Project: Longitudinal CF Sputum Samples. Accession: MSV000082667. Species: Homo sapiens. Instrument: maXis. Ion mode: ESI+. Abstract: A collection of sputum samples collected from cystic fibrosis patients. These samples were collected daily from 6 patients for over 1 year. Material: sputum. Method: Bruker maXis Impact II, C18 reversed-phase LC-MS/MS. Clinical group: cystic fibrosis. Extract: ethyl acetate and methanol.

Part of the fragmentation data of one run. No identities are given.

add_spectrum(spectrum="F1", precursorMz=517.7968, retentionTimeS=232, peaks=[(84.0388, 111), (90.0495, 82), (102.0495, 376), (120.0766, 482), (121.0784, 73), (129.0982, 242), (173.1256, 1000), (174.1304, 87), (177.0989, 137), (183.0739, 74), (201.0866, 653), (201.1218, 480), (205.0923, 79), (219.0997, 107), (242.1505, 81), (249.1225, 96), (277.1164, 94), (300.1956, 96), (334.1414, 116), (341.2161, 95), (370.2437, 98), (389.2176, 89), (398.2368, 95), (473.2798, 136), (481.3106, 78), (489.3188, 87), (499.3229, 150), (516.2845, 76)])

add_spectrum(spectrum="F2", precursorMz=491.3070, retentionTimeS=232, peaks=[(86.0915, 466), (89.0539, 216), (102.0506, 239), (133.0831, 787), (144.0735, 245), (155.0816, 196), (177.1055, 782), (187.0668, 189), (199.1765, 204), (201.0768, 179), (201.1190, 220), (203.1399, 548), (215.1353, 223), (236.1045, 187), (263.0967, 210), (269.1304, 194), (283.1768, 225), (284.1214, 1000), (297.2228, 192), (315.1253, 258), (367.2516, 195), (383.2694, 416), (397.2056, 449), (468.3620, 958), (469.3683, 375), (479.3302, 297), (486.2603, 208), (487.2586, 192)])

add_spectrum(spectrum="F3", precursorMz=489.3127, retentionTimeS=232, peaks=[(86.0914, 460), (89.0556, 602), (102.0485, 196), (116.0633, 163), (120.1025, 138), (133.0810, 575), (155.0761, 318), (177.1060, 1000), (195.1212, 178), (203.1395, 348), (243.1267, 167), (244.0930, 171), (256.1288, 237), (265.1628, 298), (283.1794, 275), (284.1255, 603), (285.1256, 270), (297.1992, 192), (333.1688, 163), (366.2418, 176), (383.2779, 233), (390.2408, 174), (397.2091, 259), (424.3262, 141), (468.3677, 484), (472.2751, 182), (486.2559, 218), (487.2530, 192)])

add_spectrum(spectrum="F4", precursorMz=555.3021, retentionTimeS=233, peaks=[(86.0909, 486), (87.0917, 140), (197.1257, 233), (199.1039, 161), (203.1358, 1000), (207.1149, 169), (215.1350, 473), (216.1420, 168), (229.1125, 156), (229.1495, 239), (235.1154, 450), (236.1214, 239), (243.1325, 260), (247.1053, 149), (263.1387, 202), (371.1897, 140), (398.1769, 190), (440.7449, 139), (449.2619, 134), (454.2383, 183), (459.2314, 174), (470.2955, 153), (477.2457, 361), (496.7804, 140), (502.2747, 134), (510.7852, 140), (522.1439, 152), (555.3047, 207)])

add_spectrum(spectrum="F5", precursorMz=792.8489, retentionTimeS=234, peaks=[(229.1519, 1000), (230.1550, 203), (245.0762, 42), (340.1565, 47), (455.1789, 50), (531.2389, 40), (559.2336, 150), (699.2529, 86), (787.3802, 58)])

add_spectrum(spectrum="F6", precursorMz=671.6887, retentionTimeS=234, peaks=[(120.0760, 73), (133.0283, 66), (159.0865, 130), (166.0823, 69), (212.1367, 134), (217.1309, 109), (221.0932, 75), (227.0951, 65), (236.1241, 67), (263.1374, 1000), (264.1396, 260), (323.1712, 223), (431.2003, 67), (457.2915, 82), (476.9197, 86), (509.2668, 74), (524.7169, 65), (568.2731, 121), (572.1649, 65), (573.2499, 78), (574.3007, 70), (575.5087, 65), (579.8098, 73), (585.3144, 133), (647.3760, 100), (660.8401, 74), (668.9870, 75), (670.0984, 80)])

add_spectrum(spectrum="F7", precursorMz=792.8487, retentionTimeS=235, peaks=[(229.1520, 1000), (230.1546, 110), (328.2209, 48), (461.1628, 44), (531.2453, 60), (559.2256, 68), (559.2629, 77), (584.2134, 47), (585.2117, 56), (631.2366, 70), (672.5236, 40)])

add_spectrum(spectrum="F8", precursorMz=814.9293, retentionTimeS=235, peaks=[(136.0735, 60), (182.0728, 65), (200.1360, 65), (227.1796, 81), (228.1357, 69), (229.1516, 189), (262.1353, 197), (342.1970, 66), (456.2472, 90), (501.2310, 64), (501.6995, 60), (541.3434, 79), (569.3206, 111), (604.0065, 68), (608.1235, 66), (615.1329, 64), (658.3001, 89), (715.0485, 64), (727.9669, 61), (763.6935, 94), (769.5615, 59), (806.4171, 60), (811.6378, 69), (811.8195, 317), (812.3223, 122), (813.3139, 66), (813.4044, 111), (814.9263, 1000)])

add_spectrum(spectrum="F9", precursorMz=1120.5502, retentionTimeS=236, peaks=[(380.1420, 21), (398.1676, 46), (429.7165, 33), (493.2336, 39), (497.2438, 27), (611.3117, 34), (628.3270, 465), (629.3343, 79), (630.3265, 30), (668.2433, 24), (721.8820, 24), (741.4110, 100), (742.4204, 30), (775.7372, 24), (790.4215, 21), (870.4586, 45), (890.3782, 32), (891.3842, 35), (969.1175, 27), (988.6287, 26), (989.4581, 85), (990.4423, 109), (991.4639, 23), (1081.1670, 23), (1087.9404, 27), (1097.4977, 34), (1118.2090, 22), (1120.5493, 1000)])

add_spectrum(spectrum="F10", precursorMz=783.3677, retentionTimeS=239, peaks=[(129.0964, 41), (183.1463, 431), (184.0738, 47), (184.1483, 52), (205.0984, 61), (211.1412, 325), (212.1472, 44), (231.1745, 41), (241.0805, 127), (258.1089, 46), (318.1844, 133), (339.1942, 57), (351.1256, 57), (369.1400, 1000), (370.1389, 177), (415.2326, 799), (416.2401, 227), (420.1855, 61), (421.1750, 74), (438.1978, 103), (466.1935, 519), (467.1988, 93), (525.2698, 52), (543.2982, 49), (551.2804, 178), (552.2843, 92), (579.2761, 206), (580.2881, 80)])

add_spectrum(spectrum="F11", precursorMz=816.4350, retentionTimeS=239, peaks=[(203.0952, 89), (228.1729, 102), (231.1649, 167), (232.1693, 103), (330.2327, 112), (340.1916, 75), (341.2171, 84), (417.2730, 108), (557.2980, 173), (621.3834, 92), (637.8163, 102), (642.8214, 85), (651.8191, 139), (681.3589, 83), (692.3475, 264), (692.8543, 334), (693.3524, 154), (698.3259, 94), (701.3566, 110), (701.8433, 205), (733.1293, 78), (750.8907, 216), (751.3796, 168), (751.9017, 78), (809.4500, 92), (813.0062, 100), (813.9238, 94), (816.4408, 1000)])

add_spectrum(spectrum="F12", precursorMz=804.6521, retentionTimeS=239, peaks=[(105.0512, 215), (136.0704, 1000), (230.1519, 194), (416.2308, 171), (437.2547, 506), (438.2598, 431), (449.7081, 200), (541.7377, 251), (545.7606, 251), (550.3342, 694), (560.2703, 213), (567.2839, 286), (567.7771, 186), (579.2838, 279), (621.3687, 271), (622.3727, 306), (624.9802, 287), (672.8580, 224), (673.3580, 216), (694.6961, 263), (731.8192, 170), (748.8284, 234), (749.3301, 171), (750.0302, 235), (777.8641, 165), (789.0625, 199), (799.4668, 189), (801.3787, 293)])

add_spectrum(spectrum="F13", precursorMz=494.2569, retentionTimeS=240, peaks=[(86.0913, 268), (90.0503, 135), (110.0645, 434), (116.0702, 90), (129.0935, 115), (136.0714, 255), (152.0782, 123), (155.0764, 361), (177.0855, 108), (195.0887, 80), (197.1001, 166), (203.1391, 174), (208.0706, 133), (225.0947, 1000), (226.0860, 78), (235.1164, 251), (240.1706, 296), (318.1487, 148), (352.1808, 78), (370.1847, 91), (372.1682, 319), (398.1752, 101), (410.7036, 188), (411.2106, 100), (411.7153, 87), (424.7090, 575), (425.2030, 112), (492.2252, 86)])

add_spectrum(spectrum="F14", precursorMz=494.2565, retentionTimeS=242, peaks=[(86.0899, 254), (110.0671, 380), (136.0718, 232), (155.0791, 232), (166.0581, 96), (167.0902, 61), (195.0859, 71), (197.0995, 214), (203.1368, 182), (207.1229, 86), (208.0679, 134), (225.0950, 1000), (226.0996, 144), (235.1167, 249), (240.1685, 206), (268.1633, 157), (301.1265, 52), (318.1430, 129), (370.1862, 54), (372.1673, 259), (373.1629, 59), (390.1991, 53), (398.1831, 94), (403.2280, 52), (410.7069, 162), (411.2108, 142), (424.7028, 512), (425.2069, 230)])

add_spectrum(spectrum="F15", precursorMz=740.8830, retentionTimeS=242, peaks=[(225.0949, 348), (226.0922, 43), (352.1667, 31), (372.1622, 33), (373.1679, 40), (424.6947, 32), (445.2478, 38), (470.2954, 90), (471.2965, 53), (501.2130, 66), (614.3094, 102), (625.8227, 35), (634.3585, 35), (635.8466, 38), (639.8120, 56), (640.3218, 34), (682.8589, 31), (691.3586, 31), (692.8188, 32), (696.3637, 78), (696.8627, 82), (697.3618, 39), (697.8557, 35), (722.6894, 31), (731.8785, 39), (733.8341, 31), (737.5584, 58), (740.8796, 1000)])

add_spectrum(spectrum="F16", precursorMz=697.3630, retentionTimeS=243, peaks=[(110.0697, 144), (229.1174, 156), (258.1034, 107), (285.1346, 106), (301.1468, 89), (359.2257, 93), (381.1847, 98), (396.1559, 98), (463.2255, 127), (470.2941, 173), (471.2990, 164), (511.2490, 89), (582.8006, 139), (583.3550, 86), (595.3312, 91), (596.2974, 102), (596.7965, 93), (610.0898, 98), (617.7175, 93), (633.3628, 103), (652.8537, 89), (656.7535, 89), (678.6935, 92), (682.9433, 110), (693.0400, 88), (694.3207, 188), (695.3621, 196), (697.3663, 1000)])

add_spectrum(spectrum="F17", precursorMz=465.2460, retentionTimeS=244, peaks=[(86.0917, 236), (110.0669, 1000), (111.0669, 173), (119.0447, 105), (120.0732, 106), (136.0717, 327), (137.0774, 132), (155.0800, 207), (207.1190, 297), (235.1180, 135), (240.1666, 377), (257.1356, 274), (261.1258, 135), (268.1635, 167), (277.1158, 122), (285.1351, 309), (286.1374, 135), (318.1442, 238), (367.1916, 470), (367.6935, 157), (368.2007, 107), (381.1893, 895), (381.2552, 100), (381.6953, 537), (382.1948, 178), (414.1747, 151), (448.7317, 222), (462.7216, 314)])

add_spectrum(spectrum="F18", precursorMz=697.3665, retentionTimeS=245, peaks=[(147.0731, 61), (268.1659, 126), (285.1360, 127), (333.0836, 58), (342.2024, 75), (353.2572, 57), (355.2245, 102), (409.2455, 58), (457.2313, 64), (462.7158, 72), (470.2590, 116), (470.2914, 242), (508.7986, 53), (539.7583, 72), (540.2679, 63), (582.3108, 77), (596.8040, 89), (610.4576, 60), (622.8744, 71), (635.1565, 56), (638.2556, 53), (640.2928, 57), (652.8331, 77), (653.3403, 85), (693.6073, 59), (694.3957, 72), (695.8329, 64), (697.3685, 1000)])

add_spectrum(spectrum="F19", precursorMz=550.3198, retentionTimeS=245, peaks=[(110.0684, 56), (142.1225, 48), (159.0750, 47), (177.1144, 56), (186.0868, 52), (187.1407, 206), (215.1402, 73), (229.1528, 1000), (230.1549, 85), (259.0869, 56), (279.1525, 63), (303.2184, 58), (329.1763, 44), (330.1984, 114), (385.1989, 72), (392.0905, 45), (395.7035, 52), (396.2138, 44), (411.2666, 62), (439.2006, 47), (451.2271, 51), (483.3757, 74), (498.2748, 47), (499.2432, 58), (516.3146, 44), (533.5917, 50), (542.6353, 48), (548.6810, 46)])

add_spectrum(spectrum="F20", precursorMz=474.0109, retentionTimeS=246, peaks=[(86.0924, 359), (104.0473, 203), (110.0650, 171), (120.0781, 232), (129.0994, 290), (130.0884, 189), (132.0981, 254), (136.0712, 1000), (147.1115, 424), (154.1575, 189), (169.1304, 161), (197.1003, 224), (207.1174, 164), (225.0995, 448), (235.1181, 165), (250.1579, 160), (251.1051, 417), (253.1637, 460), (260.1363, 173), (270.1944, 318), (278.1514, 641), (279.0979, 145), (302.1945, 236), (328.1482, 150), (329.1582, 191), (385.2204, 204), (391.2333, 150), (400.1903, 193)])

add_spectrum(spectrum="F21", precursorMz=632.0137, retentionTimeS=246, peaks=[(110.0773, 95), (129.1057, 84), (130.0797, 71), (147.1086, 116), (173.0940, 85), (189.1216, 120), (200.1390, 99), (201.1216, 100), (212.1028, 94), (217.0781, 73), (229.1488, 189), (289.1915, 70), (312.1518, 72), (359.7213, 74), (391.2298, 72), (484.7985, 74), (500.2924, 76), (504.2031, 72), (505.7802, 126), (519.9154, 70), (532.3207, 102), (549.9996, 127), (580.4788, 88), (581.2910, 118), (625.3256, 72), (626.6892, 76), (629.8151, 79), (632.0096, 1000)])

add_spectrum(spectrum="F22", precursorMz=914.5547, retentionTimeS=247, peaks=[(287.1343, 95), (369.2109, 93), (456.2484, 172), (500.3081, 104), (525.3066, 93), (539.2773, 160), (553.3102, 107), (567.3444, 110), (571.3101, 198), (572.3139, 92), (583.3394, 123), (613.3903, 370), (614.3852, 93), (614.4166, 99), (652.3642, 89), (670.3774, 656), (684.4077, 97), (684.8672, 92), (689.1929, 88), (714.4495, 93), (757.2679, 86), (765.4466, 323), (783.4568, 271), (784.4523, 109), (793.4396, 86), (826.4838, 85), (886.1405, 89), (914.5528, 1000)])

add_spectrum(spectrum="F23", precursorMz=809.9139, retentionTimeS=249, peaks=[(115.0848, 103), (205.1016, 96), (227.1768, 94), (239.1680, 83), (415.2505, 218), (416.2592, 162), (428.1926, 86), (465.1913, 90), (513.7515, 82), (562.3241, 136), (595.7943, 84), (602.7957, 98), (635.2993, 91), (636.7969, 105), (694.8478, 82), (695.2865, 90), (695.3270, 86), (699.9665, 114), (731.0806, 94), (742.8596, 98), (804.5894, 86), (806.4273, 120), (806.4741, 165), (806.8050, 334), (807.3989, 85), (807.4906, 87), (808.4048, 220), (809.9115, 1000)])

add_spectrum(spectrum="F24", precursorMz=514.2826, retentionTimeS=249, peaks=[(70.0737, 237), (173.1272, 348), (185.1622, 254), (197.1269, 515), (203.0966, 338), (212.1279, 207), (217.1067, 224), (225.1235, 536), (237.1317, 342), (254.1583, 466), (259.1517, 229), (265.1114, 222), (284.1526, 235), (284.1948, 1000), (302.1586, 207), (312.1517, 927), (332.1778, 235), (353.8176, 286), (379.2616, 205), (383.2110, 220), (398.2492, 252), (399.2309, 231), (401.2287, 534), (456.1770, 220), (479.2722, 256), (497.5669, 314), (497.7589, 254), (505.2683, 374)])

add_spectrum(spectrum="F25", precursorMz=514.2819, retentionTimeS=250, peaks=[(86.0903, 321), (104.0474, 239), (171.1076, 386), (173.1250, 416), (197.1244, 221), (197.1436, 181), (201.1279, 210), (227.1737, 215), (230.1380, 193), (231.1680, 326), (232.1745, 158), (254.1577, 282), (256.2026, 161), (270.1834, 188), (284.1945, 1000), (284.2616, 201), (287.1501, 157), (302.1631, 255), (312.1533, 157), (340.6579, 157), (344.2517, 160), (373.2292, 202), (379.2366, 188), (397.2806, 314), (407.2293, 172), (412.2086, 148), (454.2798, 182), (512.5465, 160)])

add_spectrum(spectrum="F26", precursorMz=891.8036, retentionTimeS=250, peaks=[(185.1274, 59), (215.1366, 168), (217.1165, 252), (222.1362, 56), (298.1664, 57), (399.7087, 78), (481.5716, 70), (527.2643, 71), (584.2566, 92), (598.3498, 54), (611.4168, 81), (643.2512, 140), (644.2708, 59), (658.3722, 55), (740.9168, 70), (756.3348, 62), (775.8946, 59), (787.8217, 67), (848.9651, 62), (851.0969, 81), (851.2617, 58), (858.0771, 71), (885.4646, 71), (886.9635, 58), (887.4498, 88), (887.4951, 110), (889.9543, 86), (891.8046, 1000)])

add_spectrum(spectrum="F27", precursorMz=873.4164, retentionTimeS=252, peaks=[(120.0742, 88), (173.1268, 75), (185.0534, 74), (187.1041, 113), (231.0667, 104), (373.1945, 65), (388.1027, 160), (441.2109, 77), (473.1847, 354), (501.1809, 496), (502.1815, 224), (561.3207, 64), (572.2163, 1000), (573.2230, 185), (574.2067, 77), (575.0808, 80), (643.2562, 810), (644.2534, 232), (645.2664, 93), (690.3695, 64), (756.3392, 253), (757.3583, 106), (758.3495, 64), (759.1230, 70), (802.4174, 84), (853.3511, 81), (862.8452, 80), (870.4105, 77)])

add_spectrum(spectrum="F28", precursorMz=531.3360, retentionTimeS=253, peaks=[(129.0982, 245), (142.1210, 115), (155.0779, 128), (171.1112, 213), (185.0858, 214), (186.1292, 136), (187.1412, 1000), (188.1431, 198), (199.1803, 241), (213.1600, 168), (215.1398, 290), (227.1763, 128), (248.1481, 114), (252.1388, 251), (263.1299, 120), (270.1452, 147), (270.1814, 118), (272.1625, 147), (341.2226, 113), (361.2338, 173), (369.2134, 115), (385.2417, 114), (422.1943, 115), (470.9914, 122), (482.2680, 117), (495.3291, 161), (496.7537, 126), (497.3117, 206)])

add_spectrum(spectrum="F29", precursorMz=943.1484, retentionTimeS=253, peaks=[(286.1973, 243), (507.7533, 226), (577.2883, 640), (599.3534, 240), (630.3403, 249), (711.2598, 261), (728.8411, 277), (729.3606, 259), (730.3901, 376), (784.8910, 330), (785.3694, 256), (785.8719, 418), (786.4060, 289), (804.4098, 266), (841.4326, 328), (841.9571, 261), (842.4154, 333), (848.3431, 229), (856.4472, 259), (898.9055, 233), (899.4283, 342), (918.4731, 418), (918.8592, 316), (933.3822, 240), (937.1708, 236), (940.5232, 429), (941.5212, 349), (943.1382, 1000)])

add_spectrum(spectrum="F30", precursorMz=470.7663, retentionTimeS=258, peaks=[(86.0917, 296), (123.1131, 183), (124.1010, 217), (166.0566, 177), (173.1220, 430), (185.1041, 194), (194.1315, 249), (197.1258, 737), (201.1292, 208), (225.1197, 302), (237.1284, 405), (254.1594, 1000), (255.1664, 257), (259.1520, 353), (260.1501, 180), (263.1391, 307), (294.1348, 279), (312.1501, 275), (315.6966, 188), (323.1920, 231), (330.1007, 197), (379.1191, 185), (379.2363, 257), (383.3041, 189), (384.1974, 523), (385.1993, 249), (402.2088, 411), (419.2349, 403)])

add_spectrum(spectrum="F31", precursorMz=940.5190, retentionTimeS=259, peaks=[(86.0919, 67), (209.0687, 56), (256.0769, 108), (262.1261, 52), (292.0953, 55), (300.1543, 62), (342.7047, 50), (366.1416, 122), (430.2623, 52), (502.2745, 48), (597.2632, 48), (624.7823, 50), (644.8506, 52), (657.2219, 72), (697.9773, 57), (790.3762, 62), (830.8026, 46), (833.0132, 50), (833.9489, 54), (835.4570, 67), (888.3357, 51), (920.9769, 67), (922.0381, 46), (937.4712, 48), (938.1021, 44), (938.4557, 64), (938.5410, 68), (940.5229, 1000)])

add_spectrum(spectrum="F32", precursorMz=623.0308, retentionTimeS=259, peaks=[(82.0209, 134), (84.0710, 102), (86.0939, 207), (120.0757, 99), (129.0982, 174), (159.0867, 238), (200.1313, 126), (228.1265, 100), (250.1218, 120), (257.2002, 124), (289.9364, 97), (294.1427, 106), (351.9562, 108), (385.2470, 137), (393.2110, 109), (393.9608, 156), (455.9917, 168), (457.9091, 113), (467.6910, 99), (477.9901, 599), (485.1767, 104), (492.2151, 102), (507.7689, 126), (539.9973, 1000), (540.2911, 103), (558.0214, 280), (621.2854, 97), (623.0262, 985)])

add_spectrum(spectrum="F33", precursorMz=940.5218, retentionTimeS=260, peaks=[(189.1194, 102), (205.0847, 104), (215.1363, 80), (217.1065, 78), (274.0916, 252), (275.1094, 104), (292.1024, 225), (366.1565, 117), (721.2071, 101), (804.0040, 89), (806.8578, 104), (859.7423, 78), (865.2098, 83), (866.2625, 109), (869.8555, 78), (872.1638, 92), (878.3903, 139), (899.8057, 109), (902.1664, 79), (927.6859, 116), (928.1830, 90), (936.1106, 101), (936.4519, 79), (936.8947, 101), (937.4335, 117), (938.4642, 82), (938.7226, 103), (940.5311, 1000)])

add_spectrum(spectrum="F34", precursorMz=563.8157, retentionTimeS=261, peaks=[(86.0954, 238), (120.0788, 312), (173.1275, 464), (197.1210, 310), (205.1153, 283), (288.1055, 219), (294.1465, 278), (302.1675, 1000), (312.1540, 979), (339.6986, 219), (347.7292, 238), (351.7102, 563), (379.2244, 296), (382.1740, 249), (397.2381, 443), (398.2625, 219), (401.2288, 317), (408.2320, 355), (409.2571, 269), (425.2309, 405), (440.0579, 267), (449.2325, 455), (450.2481, 394), (462.7592, 265), (492.7896, 244), (532.1752, 333), (543.3130, 224), (553.9720, 337)])

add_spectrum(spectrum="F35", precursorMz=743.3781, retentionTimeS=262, peaks=[(146.0597, 64), (156.0998, 69), (173.1273, 90), (215.1366, 1000), (216.1386, 353), (233.1198, 75), (251.1142, 73), (328.2276, 101), (358.2084, 79), (365.2141, 74), (451.2595, 77), (497.7165, 75), (531.2728, 68), (612.0515, 73), (612.2882, 85), (633.9901, 82), (648.0049, 73), (663.5071, 73), (666.6594, 67), (679.8849, 65), (685.3322, 79), (700.2654, 83), (723.2327, 66), (736.6960, 85), (738.6991, 79), (740.9620, 104), (741.2264, 73), (743.3758, 275)])

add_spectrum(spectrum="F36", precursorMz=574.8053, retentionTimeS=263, peaks=[(117.0479, 23), (155.1180, 31), (193.0966, 25), (207.1141, 27), (296.1205, 23), (312.1548, 35), (313.1441, 27), (351.6978, 38), (352.1973, 43), (377.1825, 25), (382.1717, 31), (389.1980, 40), (397.2447, 25), (409.1102, 22), (424.7097, 24), (441.2460, 24), (449.2368, 31), (453.7672, 23), (525.2739, 113), (525.7664, 59), (526.2734, 53), (533.2643, 27), (545.2904, 28), (557.3358, 29), (559.7847, 32), (559.8277, 23), (561.3034, 28), (574.8068, 1000)])

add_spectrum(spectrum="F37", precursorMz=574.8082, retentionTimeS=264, peaks=[(215.1343, 45), (225.1229, 42), (251.1747, 41), (256.1850, 41), (277.1482, 48), (292.1894, 56), (294.3547, 42), (312.1621, 61), (351.6934, 43), (379.2364, 48), (407.2227, 54), (439.9133, 42), (446.7059, 60), (448.2962, 72), (449.2460, 42), (457.9052, 45), (458.8335, 54), (468.8121, 47), (477.6580, 42), (478.7683, 60), (525.2697, 176), (525.7774, 78), (532.5684, 48), (537.8141, 60), (543.2031, 44), (560.2970, 80), (572.4192, 48), (574.8069, 1000)])

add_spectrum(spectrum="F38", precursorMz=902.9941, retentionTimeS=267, peaks=[(204.0810, 76), (213.1559, 83), (269.0750, 70), (342.2004, 187), (441.2660, 224), (442.2687, 177), (477.2705, 372), (478.2729, 127), (489.2672, 91), (588.3385, 444), (589.3446, 198), (633.3819, 104), (642.3038, 78), (671.8925, 73), (683.8598, 68), (732.9022, 91), (746.4500, 81), (804.9769, 67), (817.5132, 122), (843.4651, 70), (844.4640, 70), (853.9537, 67), (871.0901, 77), (872.6846, 83), (895.6659, 78), (900.4366, 106), (901.1548, 68), (902.9919, 1000)])

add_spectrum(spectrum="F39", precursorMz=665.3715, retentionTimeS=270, peaks=[(86.0910, 142), (101.0563, 85), (120.0771, 174), (136.0740, 88), (147.1108, 127), (173.1251, 1000), (181.0548, 91), (187.1502, 94), (201.1191, 728), (283.1824, 122), (288.1470, 166), (384.1829, 81), (425.2549, 101), (428.2852, 356), (442.2595, 158), (446.2192, 95), (522.2817, 91), (580.9919, 89), (587.3346, 90), (589.6710, 108), (591.3599, 142), (602.7832, 91), (625.2849, 91), (625.6201, 93), (638.3474, 85), (647.3413, 104), (659.0294, 134), (659.3591, 85)])

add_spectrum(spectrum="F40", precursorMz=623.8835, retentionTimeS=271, peaks=[(187.1414, 152), (215.1346, 76), (622.0280, 1000)])

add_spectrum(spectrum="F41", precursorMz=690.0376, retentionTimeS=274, peaks=[(86.0907, 194), (120.0779, 122), (129.0992, 120), (156.0741, 114), (199.1779, 191), (202.0918, 143), (215.1358, 1000), (216.1340, 166), (227.1743, 147), (244.1331, 188), (245.1330, 129), (287.0922, 109), (343.2013, 249), (411.1752, 124), (428.2168, 153), (456.3025, 164), (468.2461, 112), (486.2502, 161), (487.2652, 141), (517.2493, 116), (540.2838, 136), (558.3224, 109), (569.3223, 264), (585.3585, 121), (586.3247, 120), (635.3283, 128), (684.3677, 113), (688.3984, 118)])

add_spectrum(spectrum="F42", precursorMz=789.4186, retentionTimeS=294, peaks=[(175.0743, 96), (182.0765, 116), (184.0681, 225), (207.1062, 105), (221.1117, 122), (243.1368, 82), (279.1238, 97), (313.1846, 76), (354.3214, 99), (489.1048, 120), (498.3045, 79), (501.8492, 85), (510.3394, 76), (556.2727, 91), (562.2941, 73), (603.5294, 202), (604.5458, 242), (605.5478, 1000), (606.5508, 554), (639.0038, 94), (644.7717, 132), (700.0386, 76), (727.1807, 91), (744.6764, 81), (760.1573, 88), (761.3834, 91), (786.4027, 87), (789.4163, 199)])

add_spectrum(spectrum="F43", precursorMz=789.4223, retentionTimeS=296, peaks=[(184.0706, 119), (229.1468, 69), (248.1217, 64), (323.1432, 75), (349.1605, 70), (352.2836, 67), (385.6812, 75), (429.2271, 78), (493.1971, 58), (518.9548, 80), (596.8604, 58), (603.5290, 176), (604.5383, 144), (605.5461, 1000), (606.5516, 435), (607.5596, 107), (623.1548, 67), (645.0576, 63), (677.3196, 69), (706.9658, 67), (713.9445, 69), (729.3657, 79), (743.9668, 58), (759.6337, 77), (761.4377, 65), (777.6343, 81), (786.9023, 61), (786.9865, 79)])

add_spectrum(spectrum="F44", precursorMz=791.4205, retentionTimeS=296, peaks=[(104.0480, 72), (120.0748, 79), (127.0239, 54), (130.1026, 52), (131.0781, 57), (177.1087, 56), (184.0709, 118), (201.0822, 51), (221.1113, 132), (603.5337, 67), (604.5407, 63), (605.5483, 1000), (606.5461, 254), (607.5576, 82), (611.7158, 51), (627.1545, 58), (663.3703, 50), (670.3671, 54), (750.1499, 54), (757.1655, 49), (761.4028, 90), (761.6580, 119), (776.1721, 50), (779.2649, 54), (782.1571, 54), (789.4033, 61), (789.6284, 50), (791.4173, 448)])

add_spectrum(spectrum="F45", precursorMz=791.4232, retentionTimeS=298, peaks=[(102.0492, 78), (221.1155, 92), (257.1323, 70), (368.1903, 70), (386.1774, 67), (416.2286, 70), (526.3321, 68), (584.8561, 67), (603.5426, 209), (604.5419, 185), (605.5482, 1000), (606.5523, 322), (607.5634, 198), (619.7809, 65), (666.2507, 64), (691.7204, 70), (700.7199, 73), (707.1266, 70), (719.4824, 94), (726.8984, 68), (752.9215, 65), (761.8976, 85), (762.1555, 71), (762.4124, 65), (766.4009, 84), (781.3965, 71), (789.7526, 146), (791.4152, 814)])

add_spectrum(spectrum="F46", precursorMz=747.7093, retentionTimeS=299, peaks=[(104.0469, 254), (120.0745, 101), (201.0691, 123), (218.0893, 107), (219.0989, 92), (229.0618, 146), (246.0871, 623), (247.0886, 79), (315.1118, 107), (333.1235, 408), (335.1171, 68), (435.1741, 120), (448.2101, 97), (462.1748, 152), (463.1552, 75), (517.2996, 127), (522.3022, 65), (605.5518, 76), (660.3552, 193), (660.8669, 124), (703.3710, 217), (716.8830, 80), (717.6931, 71), (741.3737, 163), (741.7006, 221), (742.0308, 192), (742.3530, 77), (747.7087, 1000)])

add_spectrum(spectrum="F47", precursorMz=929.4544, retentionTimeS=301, peaks=[(132.0971, 61), (345.1927, 95), (362.1038, 71), (373.1855, 159), (374.1906, 61), (388.1514, 65), (445.4702, 67), (504.2330, 78), (505.2180, 71), (564.3063, 114), (626.7961, 72), (678.9353, 60), (705.2905, 97), (711.9736, 77), (717.8968, 60), (732.8934, 67), (768.5847, 87), (796.9183, 70), (799.9149, 70), (858.6293, 81), (859.6863, 81), (870.9175, 68), (870.9767, 64), (884.0481, 79), (885.4614, 80), (897.1027, 76), (911.7844, 67), (929.4511, 1000)])

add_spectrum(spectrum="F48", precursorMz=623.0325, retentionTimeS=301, peaks=[(110.0768, 92), (124.0708, 88), (126.0488, 122), (128.0871, 87), (129.0965, 238), (136.0716, 101), (243.1440, 81), (311.9464, 115), (331.9496, 153), (335.1531, 96), (336.9562, 89), (347.8768, 89), (393.9639, 206), (402.8994, 81), (413.9782, 230), (416.9314, 82), (455.9876, 125), (456.9813, 111), (475.9936, 169), (477.9868, 254), (493.9941, 126), (504.8398, 86), (540.0057, 941), (540.2333, 83), (558.0134, 296), (564.3132, 114), (615.6917, 95), (623.0403, 1000)])

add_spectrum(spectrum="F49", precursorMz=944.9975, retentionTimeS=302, peaks=[(104.0462, 530), (138.0495, 428), (157.0381, 512), (188.0689, 554), (211.1039, 458), (215.1328, 668), (259.1402, 458), (268.1612, 494), (274.0898, 602), (307.1491, 518), (310.2063, 506), (338.2175, 458), (342.2001, 446), (376.1571, 663), (406.0234, 482), (522.0614, 536), (562.8037, 530), (579.2386, 584), (581.9135, 578), (651.9344, 530), (665.0909, 500), (697.3061, 458), (729.1096, 536), (744.9100, 488), (773.7100, 470), (835.1174, 494), (942.4672, 765), (945.0000, 1000)])

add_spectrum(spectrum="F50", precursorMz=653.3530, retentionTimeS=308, peaks=[(86.0902, 216), (124.1115, 150), (129.0998, 120), (130.1042, 134), (132.0993, 250), (136.0675, 204), (137.0728, 110), (169.1340, 184), (173.1272, 145), (197.1274, 117), (233.1298, 1000), (234.1282, 112), (243.1319, 131), (245.1882, 189), (261.1223, 351), (346.1756, 144), (362.1757, 211), (388.1992, 122), (569.3096, 168), (604.5910, 111), (604.8196, 119), (619.8269, 129), (625.8369, 213), (637.1136, 200), (637.3590, 233), (637.5989, 416), (648.8449, 155), (653.3622, 179)])

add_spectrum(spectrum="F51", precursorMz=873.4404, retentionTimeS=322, peaks=[(143.1152, 57), (175.0869, 44), (203.0831, 56), (260.1066, 77), (345.1951, 99), (373.1905, 184), (504.2352, 65), (703.3805, 48), (804.0873, 54), (871.4310, 713), (871.7676, 1000)])
